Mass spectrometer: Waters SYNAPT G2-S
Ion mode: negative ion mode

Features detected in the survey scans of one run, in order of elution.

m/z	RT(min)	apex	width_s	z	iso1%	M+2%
209.153	7.51	1.6e3	21	-	-	-
479.256	7.51	1.0e3	45	-	-	-
371.202	7.51	9.7e2	28	-	-	-
361.218	7.57	1.7e3	20	1	22	-
593.356	7.57	1.4e3	20	-	-	-
269.173	7.57	1.3e3	20	-	-	-
471.288	7.57	1.1e3	37	1	30	-
383.201	7.57	1.0e3	20	-	-	-
351.178	7.57	9.6e2	20	-	-	-
130.966	7.57	9.0e2	78	-	-	-
291.155	7.57	6.8e2	28	-	-	-
427.226	7.57	5.4e2	15	-	-	-
557.321	7.57	3.3e2	37	-	-	-
393.186	7.65	1.7e3	15	-	-	-
425.247	7.65	1.6e3	12	-	-	-
397.180	7.65	1.5e3	12	-	-	-
481.271	7.65	1.4e3	45	-	-	-
459.288	7.65	1.3e3	28	-	-	-
483.287	7.65	9.8e2	41	-	-	-
449.207	7.65	8.2e2	15	-	-	-
361.159	7.65	7.3e2	25	-	-	-
497.271	7.65	5.6e2	33	-	-	-
423.268	7.65	5.3e2	32	-	-	-
399.269	7.65	3.4e2	24	-	-	-
373.182	7.71	2.0e3	15	-	-	-
605.322	7.71	1.6e3	12	-	-	-
409.181	7.71	8.7e2	20	-	-	-
225.066	7.71	6.0e2	33	-	-	-
211.169	7.71	5.7e2	20	-	-	-
462.260	7.71	4.7e2	36	-	-	-
283.189	7.71	4.6e2	25	-	-	-
497.302	7.71	4.3e2	28	-	-	-
444.265	7.77	2.1e3	20	-	-	-
315.250	7.77	2.1e3	15	-	-	-
399.196	7.77	2.0e3	15	-	-	-
343.208	7.77	2.0e3	12	-	-	-
359.203	7.77	1.9e3	32	-	-	-
600.216	7.77	1.4e3	36	1	30	-
379.206	7.77	9.3e2	28	-	-	-
423.230	7.77	5.9e2	16	-	-	-
383.239	7.77	3.9e2	25	-	-	-
469.310	7.77	2.2e2	28	-	-	-
480.270	7.85	1.4e3	16	-	-	-
290.116	7.85	9.0e2	36	-	-	-
393.166	7.85	8.8e2	40	-	-	-
485.302	7.85	7.6e2	33	-	-	-
473.303	7.85	6.6e2	37	-	-	-
339.160	7.85	3.8e2	32	-	-	-
286.619	7.85	3.2e2	25	-	-	-
498.280	7.85	2.8e2	16	-	-	-
411.196	7.91	1.5e3	16	-	-	-
386.221	7.91	1.1e3	20	-	-	-
520.902	7.91	2.7e2	64	-	-	-
405.243	7.91	2.4e2	20	-	-	-
493.307	7.91	2.1e2	28	-	-	-
485.271	7.98	1.0e3	13	-	-	-
409.217	7.98	3.8e2	16	-	-	-
668.201	7.98	3.1e2	28	-	-	-
228.007	7.98	1.7e2	36	-	-	-
479.221	8.04	8.0e2	20	-	-	-
373.218	8.04	6.9e2	36	-	-	-
313.234	8.04	6.7e2	15	-	-	-
375.235	8.04	5.0e2	20	-	-	-
267.141	8.04	3.8e2	15	-	-	-
101.925	8.04	1.8e2	36	-	-	-
411.231	8.12	9.9e2	31	-	-	-
159.891	8.12	2.0e2	28	-	-	-
573.169	8.18	2.1e3	23	-	-	-
529.293	8.18	7.5e2	23	-	-	-
413.248	8.18	4.1e2	44	-	-	-
269.128	8.18	4.1e2	23	-	-	-
330.894	8.18	3.0e2	64	-	-	-
352.077	8.18	2.3e2	28	-	-	-
282.119	8.18	1.6e2	28	-	-	-
437.212	8.24	5.6e2	20	-	-	-
192.927	8.24	5.5e2	41	-	-	-
295.133	8.24	4.7e2	28	-	-	-
154.946	8.24	2.4e2	44	-	-	-
135.970	8.24	1.6e2	40	-	-	-
315.250	8.32	1.6e3	16	-	-	-
551.275	8.32	1.4e3	16	-	-	-
311.218	8.32	5.5e2	23	-	-	-
335.222	8.32	3.7e2	44	-	-	-
117.928	8.37	1.8e3	173	-	-	-
118.927	8.37	7.9e2	109	-	-	-
150.915	8.37	5.2e2	124	-	-	-
395.243	8.37	4.9e2	48	-	-	-
187.940	8.37	3.2e2	121	-	-	-
146.923	8.45	3.5e2	181	-	-	-
238.835	8.45	3.3e2	56	-	-	-
401.246	8.45	1.8e2	36	-	-	-
231.930	8.51	3.2e2	129	-	-	-
100.925	8.59	4.1e2	177	-	-	-
174.863	8.59	3.4e2	53	-	-	-
240.909	8.59	3.2e2	64	-	-	-
494.816	8.59	1.3e2	28	-	-	-
114.934	8.70	7.0e2	173	-	-	-
146.938	8.70	6.6e2	76	-	-	-
102.949	8.70	4.5e2	116	-	-	-
588.884	8.70	2.2e2	28	-	-	-
